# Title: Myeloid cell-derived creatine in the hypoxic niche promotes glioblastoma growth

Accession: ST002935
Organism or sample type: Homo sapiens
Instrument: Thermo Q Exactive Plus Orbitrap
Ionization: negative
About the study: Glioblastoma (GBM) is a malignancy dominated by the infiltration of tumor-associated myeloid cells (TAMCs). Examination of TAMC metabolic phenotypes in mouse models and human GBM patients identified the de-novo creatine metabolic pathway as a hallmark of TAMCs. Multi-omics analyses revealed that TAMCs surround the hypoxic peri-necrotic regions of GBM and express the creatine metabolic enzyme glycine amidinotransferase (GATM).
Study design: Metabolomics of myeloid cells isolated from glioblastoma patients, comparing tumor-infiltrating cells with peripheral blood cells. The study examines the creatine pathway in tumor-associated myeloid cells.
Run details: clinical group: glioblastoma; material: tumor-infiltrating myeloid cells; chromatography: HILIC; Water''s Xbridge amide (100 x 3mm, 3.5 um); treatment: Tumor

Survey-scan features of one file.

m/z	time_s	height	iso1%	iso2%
113.027	559	3.1e4	-	-
123.056	559	2.9e4	-	-
241.030	559	2.8e4	-	-
113.036	561	3.9e4	-	-
286.912	561	3.5e4	-	-
175.061	561	2.5e4	-	-
119.039	563	1.8e5	-	-
119.071	563	9.4e4	-	-
60.020	563	5.2e4	-	-
145.087	563	2.9e4	-	-
119.043	565	5.1e4	-	-
119.082	565	3.8e4	-	-
100.004	565	3.6e4	-	-
311.169	565	3.1e4	-	-
166.984	565	3.0e4	-	-
172.958	567	1.8e5	-	-
145.051	567	1.2e5	-	-
156.005	567	1.1e5	-	-
141.011	567	6.2e4	-	-
306.077	567	3.9e4	-	-
192.067	567	3.0e4	-	-
330.957	567	3.0e4	-	-
124.007	567	2.5e4	-	-
119.031	569	2.1e5	-	-
99.006	569	1.6e5	-	-
127.040	571	2.7e4	-	-
89.002	571	2.0e4	-	-
89.023	573	9.4e4	-	-
232.979	573	8.6e4	-	-
113.055	573	8.0e4	-	-
278.929	573	3.5e4	-	-
195.051	575	2.1e5	-	-
119.000	577	1.0e5	-	-
119.172	577	7.2e4	-	-
196.994	577	5.5e4	-	-
239.068	577	3.2e4	-	-
161.045	579	9.4e4	-	-
95.025	579	4.1e4	-	-
221.031	581	2.8e5	-	-
156.979	581	1.7e5	-	-
215.015	581	9.1e4	-	-
130.059	581	4.4e4	-	-
187.002	583	1.8e5	-	-
156.968	583	1.6e5	-	-
314.980	583	1.6e5	-	-
330.898	583	1.6e5	-	-
157.006	583	1.4e5	-	-
156.920	583	1.4e5	-	-
97.977	583	1.2e5	-	-
62.021	583	9.9e4	-	-
552.876	583	9.3e4	-	-
130.042	583	8.1e4	-	-
114.980	583	7.3e4	-	-
97.041	583	6.5e4	-	-
354.926	585	2.2e5	-	-
392.881	585	2.0e5	-	-
137.996	585	2.0e5	-	-
426.878	585	1.6e5	-	-
338.930	585	1.6e5	-	-
240.952	585	1.6e5	-	-
686.815	585	1.5e5	-	-
230.923	585	1.5e5	-	-
532.925	585	1.4e5	-	-
490.857	585	1.4e5	-	-
454.899	585	1.3e5	-	-
190.012	585	1.2e5	-	-
171.103	585	1.2e5	-	-
356.941	585	1.1e5	-	-
436.946	585	9.2e4	-	-
159.965	585	8.0e4	-	-
328.901	587	2.8e5	-	-
506.888	587	2.4e5	-	-
646.879	587	2.3e5	-	-
648.856	587	2.2e5	-	-
156.782	587	1.9e5	-	-
410.910	587	1.7e5	-	-
143.970	587	1.5e5	-	-
156.785	587	1.3e5	-	-
434.267	587	1.2e5	-	-
412.958	587	1.0e5	-	-
281.249	587	8.6e4	-	-
356.923	587	7.1e4	-	-
158.970	589	2.2e5	-	-
157.061	589	1.7e5	-	-
312.933	589	1.6e5	-	-
588.835	589	1.6e5	-	-
392.938	589	1.1e5	-	-
156.067	589	8.4e4	-	-
148.062	589	7.7e4	-	-
398.978	589	6.2e4	-	-
294.903	591	2.4e5	-	-
494.957	591	1.2e5	-	-
119.001	591	9.4e4	-	-
82.030	591	5.0e4	-	-
191.056	595	9.8e4	-	-
92.928	599	2.0e5	-	-
240.992	599	1.9e5	-	-
142.996	601	2.6e5	-	-
180.042	604	2.7e5	-	-
151.061	604	1.7e5	-	-
124.040	610	2.4e5	-	-
200.973	612	2.7e5	-	-
96.758	635	2.7e5	-	-
223.138	640	2.8e5	-	-
155.032	640	2.1e5	-	-
212.091	649	2.7e5	-	-
360.990	658	2.5e5	-	-
214.033	660	2.5e5	-	-
299.007	660	1.4e5	-	-
196.994	662	2.0e5	-	-
160.061	662	9.8e4	-	-
368.977	662	7.5e4	-	-
538.985	662	7.1e4	-	-
232.979	664	1.9e5	-	-
365.032	664	1.9e5	-	-
378.975	664	1.0e5	-	-
173.004	666	1.6e5	-	-
210.932	666	1.6e5	-	-
112.986	666	1.6e5	-	-
132.955	666	1.2e5	-	-
100.986	666	8.0e4	-	-
119.947	666	6.8e4	-	-
222.937	666	3.9e4	-	-
130.957	668	2.0e5	-	-
94.981	668	1.7e5	-	-
175.001	668	9.5e4	-	-
262.955	668	8.3e4	-	-
119.029	668	7.3e4	-	-
68.014	668	5.9e4	-	-
74.962	668	4.2e4	-	-
84.009	670	7.1e4	-	-
204.971	672	6.5e4	-	-
119.021	672	4.0e4	-	-
374.979	674	2.6e5	-	-
119.030	674	1.7e5	-	-
376.976	674	1.5e5	-	-
284.030	674	5.9e4	-	-
100.010	674	5.5e4	-	-
458.980	674	5.1e4	-	-
379.051	676	3.0e4	-	-
119.000	678	9.1e4	-	-
171.103	678	5.3e4	-	-
91.031	678	4.2e4	-	-
119.050	678	4.1e4	-	-
113.027	678	3.6e4	-	-
118.989	678	3.4e4	-	-
254.961	678	3.2e4	-	-
100.004	678	3.2e4	-	-
119.031	680	2.0e5	-	-
141.063	680	1.4e5	-	-
127.996	680	8.2e4	-	-
156.965	680	4.2e4	-	-
279.567	682	1.2e5	-	-
221.067	682	6.5e4	-	-
203.030	682	4.2e4	-	-
358.994	682	2.9e4	-	-
354.001	684	1.5e5	-	-
117.056	684	5.2e4	-	-
116.929	684	4.1e4	-	-
203.029	684	3.1e4	-	-
382.551	686	1.7e5	48	-
428.060	686	1.4e5	-	-
510.063	686	5.6e4	-	-
147.066	686	5.4e4	-	-
185.082	686	5.3e4	-	-
95.025	686	4.2e4	-	-
117.976	686	2.8e4	-	-
173.082	688	3.3e4	-	-
135.971	688	3.3e4	-	-
157.051	688	3.1e4	-	-
257.114	688	2.7e4	-	-
157.006	690	6.4e4	-	-
91.031	690	6.2e4	-	-
171.078	690	4.3e4	-	-
125.024	690	3.8e4	-	-
141.077	690	3.6e4	-	-
171.041	690	3.3e4	-	-
203.023	692	2.8e5	-	-
92.928	692	9.8e4	-	-
119.070	694	1.0e5	-	-
119.026	694	4.7e4	-	-
297.244	694	4.1e4	-	-
236.078	694	4.1e4	-	-
140.987	694	4.0e4	-	-
171.007	696	1.5e5	-	-
169.701	696	2.9e4	-	-
221.031	696	1.8e4	-	-
126.905	698	1.3e5	-	-
120.020	698	3.5e4	-	-
120.017	698	2.9e4	-	-
226.997	698	2.9e4	-	-
233.978	698	2.0e4	-	-
302.534	700	9.1e4	-	-
91.031	702	5.5e4	-	-
390.953	702	5.1e4	-	-
168.991	702	4.1e4	-	-
109.041	702	3.3e4	-	-
140.036	702	2.9e4	-	-
141.029	702	2.7e4	-	-
143.054	702	2.5e4	-	-
308.083	702	2.4e4	-	-
60.005	702	2.1e4	-	-
159.103	702	2.1e4	-	-
170.833	704	1.6e5	-	-
172.830	704	1.3e5	-	-
168.836	704	1.2e5	-	-
112.040	704	8.9e4	-	-
94.925	704	7.2e4	-	-
103.004	704	6.6e4	-	-
170.045	704	2.3e4	-	-
197.093	704	2.3e4	-	-
118.030	704	2.2e4	-	-
60.029	704	1.7e4	-	-
94.981	706	2.1e5	-	-
159.086	706	3.6e4	-	-
445.187	706	2.9e4	-	-
140.842	706	2.8e4	-	-
119.048	706	2.2e4	-	-
89.002	706	1.9e4	-	-
365.988	708	1.2e5	-	-
137.024	708	5.4e4	-	-
293.029	708	5.2e4	-	-
104.035	708	4.3e4	-	-
323.029	710	2.0e5	-	-
662.104	710	1.4e5	-	-
342.999	710	8.5e4	-	-
252.979	710	7.0e4	-	-
134.895	710	5.4e4	-	-
195.087	710	5.1e4	-	-
92.026	710	5.1e4	-	-
220.971	710	2.9e4	-	-
202.026	712	2.1e5	-	-
239.115	712	1.2e5	-	-
141.063	712	5.9e4	-	-
236.992	712	5.6e4	-	-
286.912	712	5.3e4	-	-
119.042	712	4.9e4	-	-
144.046	712	3.3e4	-	-
100.961	712	2.7e4	-	-
174.955	712	2.6e4	-	-
220.996	712	2.2e4	-	-
250.982	714	2.1e5	-	-
141.012	714	1.3e5	-	-
131.035	714	8.8e4	-	-
149.995	714	8.2e4	-	-
235.954	714	3.9e4	-	-
128.072	714	3.4e4	-	-
211.931	714	2.4e4	-	-
119.031	716	2.0e5	-	-
174.993	716	1.1e5	-	-
65.014	716	1.0e5	-	-
122.025	716	5.5e4	-	-
166.984	716	5.2e4	-	-
112.023	716	4.9e4	-	-
60.993	716	3.9e4	-	-
118.989	716	3.8e4	-	-
143.071	716	3.7e4	-	-
194.906	716	2.9e4	-	-
119.041	718	8.8e4	-	-
299.006	718	7.9e4	-	-
369.022	718	7.8e4	-	-
147.030	718	7.6e4	-	-
129.019	718	7.3e4	-	-
133.992	718	5.2e4	-	-
118.990	718	3.7e4	-	-
366.987	720	2.0e5	-	-
335.035	720	1.8e5	-	-
433.014	720	1.3e5	-	-
115.059	720	1.1e5	-	-
119.000	720	8.5e4	-	-
643.093	720	6.6e4	-	-
130.042	720	4.3e4	-	-
85.030	720	4.3e4	-	-
145.014	720	4.1e4	-	-
98.956	722	6.2e4	-	-
303.084	724	1.8e5	-	-
260.976	724	1.3e5	-	-
644.945	724	1.2e5	-	-
329.533	724	1.1e5	-	-
166.008	724	6.5e4	-	-
321.041	724	6.2e4	-	-
96.965	726	2.5e5	-	-
156.023	726	2.4e5	-	-
336.888	726	1.4e5	-	-
464.964	726	1.3e5	-	-
96.935	726	1.2e5	-	-
96.976	726	9.7e4	-	-
91.031	726	6.4e4	-	-
135.051	726	5.8e4	-	-
292.916	728	2.8e5	-	-
526.823	728	2.7e5	-	-
624.805	728	2.5e5	-	-
293.088	728	1.8e5	-	-
158.925	728	1.4e5	-	-
412.870	728	1.3e5	-	-
194.874	728	1.2e5	-	-
176.939	728	1.1e5	-	-
706.815	728	9.6e4	-	-
530.988	728	9.0e4	-	-
378.521	728	7.8e4	-	-
158.995	728	5.6e4	-	-
192.958	728	5.0e4	-	-
294.928	729	2.7e5	-	-
546.966	729	2.2e5	-	-
333.024	729	1.9e5	-	-
89.044	729	1.2e5	-	-
586.855	729	1.1e5	-	-
229.012	729	1.0e5	-	-
178.940	729	8.4e4	-	-
326.989	729	7.7e4	-	-
195.234	729	6.9e4	-	-
138.980	729	4.0e4	-	-
334.880	731	2.5e5	-	-
198.918	731	2.2e5	-	-
97.070	731	2.0e5	-	-
330.871	731	1.6e5	-	-
606.985	731	1.5e5	-	-
720.942	731	1.5e5	-	-
96.958	731	1.2e5	-	-
434.865	731	1.1e5	-	-
195.021	731	7.5e4	-	-
392.905	731	5.8e4	-	-
214.892	731	4.7e4	-	-
198.983	733	2.8e5	-	-
413.028	733	1.6e5	-	-
512.822	733	1.4e5	-	-
195.019	733	1.0e5	-	-
97.004	733	1.0e5	-	-
487.038	733	9.7e4	-	-
60.020	733	6.8e4	-	-
314.893	733	6.8e4	-	-
96.996	735	2.7e5	-	-
234.901	735	7.9e4	-	-
428.858	737	2.5e5	-	-
134.943	737	2.1e5	-	-
154.928	737	1.7e5	-	-
97.974	737	1.5e5	-	-
298.932	737	1.4e5	-	-
338.989	737	7.7e4	-	-
96.981	737	7.6e4	-	-
196.946	737	5.1e4	-	-
316.910	737	5.0e4	-	-
281.249	737	5.0e4	-	-
210.029	739	2.7e5	-	-
175.947	739	8.3e4	-	-
158.995	741	5.5e4	-	-
91.051	741	5.1e4	-	-
128.072	741	4.7e4	-	-
180.038	741	3.7e4	-	-
80.516	741	3.6e4	-	-
608.837	743	1.3e5	-	-
96.943	745	1.6e5	-	-
376.927	745	8.8e4	-	-
610.803	745	6.9e4	-	-
394.847	745	6.1e4	-	-
706.817	745	5.7e4	-	-
113.025	745	4.1e4	-	-
82.030	745	2.9e4	-	-
314.880	747	1.4e5	-	-
352.862	747	1.1e5	-	-
117.075	747	1.0e5	-	-
646.793	747	7.3e4	-	-
272.924	747	5.1e4	-	-
311.169	747	3.8e4	-	-
276.937	749	1.4e5	-	-
404.054	749	1.2e5	-	-
630.821	749	9.6e4	-	-
276.950	749	8.9e4	-	-
119.020	749	4.3e4	-	-
695.786	749	4.1e4	-	-
196.895	751	2.0e5	-	-
88.988	751	1.4e5	-	-
532.841	751	1.1e5	-	-
548.815	751	1.1e5	-	-
141.011	751	6.7e4	-	-
156.925	751	4.9e4	-	-
744.771	751	4.0e4	-	-
293.928	751	3.9e4	-	-
722.789	751	3.6e4	-	-
119.031	753	1.8e5	-	-
154.975	753	1.7e5	-	-
526.833	753	1.4e5	-	-
176.944	753	6.8e4	-	-
322.045	753	6.2e4	-	-
307.080	753	5.9e4	-	-
234.914	753	4.7e4	-	-
257.115	753	2.8e4	-	-
388.945	755	2.7e5	-	-
252.952	755	1.1e5	-	-
450.839	755	8.9e4	-	-
357.000	755	8.6e4	-	-
116.983	755	7.3e4	-	-
570.799	755	6.3e4	-	-
434.267	755	6.1e4	-	-
240.979	755	5.7e4	-	-
141.062	755	3.3e4	-	-
112.937	755	3.3e4	-	-
119.080	755	3.3e4	-	-
123.056	755	2.8e4	-	-
259.022	757	2.1e5	-	-
